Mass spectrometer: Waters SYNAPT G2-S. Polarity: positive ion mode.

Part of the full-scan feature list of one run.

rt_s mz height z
24 191.937 8.1e2 -
25 171.144 8.0e2 -
62 98.955 1.4e3 -
62 110.002 7.3e2 -
62 230.887 6.3e2 -
65 127.973 6.3e2 -
68 228.120 2.9e3 -
68 229.124 9.4e2 -
75 144.096 5.4e3 1
75 162.107 4.3e3 1
75 288.144 1.4e3 -
80 131.923 3.0e3 -
80 133.921 7.2e2 -
106 204.119 1.1e6 1
106 85.021 1.2e5 1
106 145.043 9.7e4 1
106 632.356 2.1e4 1
106 144.096 1.5e4 1
106 407.245 1.4e4 -
106 60.074 8.3e3 -
106 226.102 6.5e3 1
106 429.227 6.5e3 1
106 710.304 4.4e3 -
106 694.331 3.4e3 -
106 426.218 2.8e3 -
106 167.026 2.4e3 -
106 304.049 1.3e3 -
106 288.075 1.0e3 -
106 204.506 8.8e2 -
106 204.557 8.7e2 -
106 242.076 8.2e2 -
106 497.218 8.0e2 -
106 491.202 8.0e2 -
108 204.140 6.0e3 -
108 700.345 1.4e3 -
164 284.294 8.1e2 -
166 137.982 6.4e2 -
170 127.973 6.8e2 -
181 156.036 7.0e2 -
196 84.953 1.5e3 -
208 171.145 7.5e2 -
210 218.135 6.3e3 1
210 99.037 1.4e3 -
218 284.294 9.4e2 1
261 137.981 8.4e2 -
262 173.073 1.1e3 -
269 137.981 1.0e3 -
273 200.141 6.8e2 -
284 194.114 8.4e2 -
287 139.982 6.8e2 -
292 191.936 6.4e2 -
303 217.101 4.1e3 1
308 200.141 6.8e2 -
315 157.078 1.7e3 -
316 137.981 1.1e3 -
318 232.151 9.6e2 -
319 219.051 1.7e3 -
329 261.129 2.2e3 -
329 239.146 7.5e2 -
334 217.101 1.3e3 -
344 171.144 6.5e2 -
347 104.002 7.9e2 -
348 284.293 8.8e2 -
348 144.075 6.3e2 -
349 158.091 7.0e2 -
352 305.157 1.3e3 -
353 283.174 1.2e3 -
355 280.096 1.2e3 1
358 84.953 2.1e3 -
373 327.203 1.9e3 -
373 349.186 1.5e3 1
373 231.117 8.2e2 -
378 200.141 7.5e2 -
387 213.106 2.9e3 1
390 388.258 1.6e3 -
390 174.180 8.9e2 -
392 371.228 1.4e3 -
393 257.097 6.7e2 -
394 173.074 6.6e2 -
398 231.096 9.7e2 1
400 215.122 2.1e4 1
400 277.095 1.6e3 1
400 231.092 9.9e2 -
400 102.006 6.8e2 -
406 415.259 2.5e3 1
406 460.321 8.0e2 -
406 432.288 2.2e3 1
406 437.244 1.5e3 1
410 191.139 1.0e3 -
418 245.133 7.2e2 -
419 476.316 2.8e3 1
419 459.288 1.6e3 1
419 481.270 1.2e3 -
421 334.224 9.2e2 -
426 259.150 7.5e2 -
428 520.345 2.7e3 -
428 503.317 1.1e3 -
433 173.073 8.1e2 -
435 564.374 3.2e3 1
435 569.329 8.5e2 -
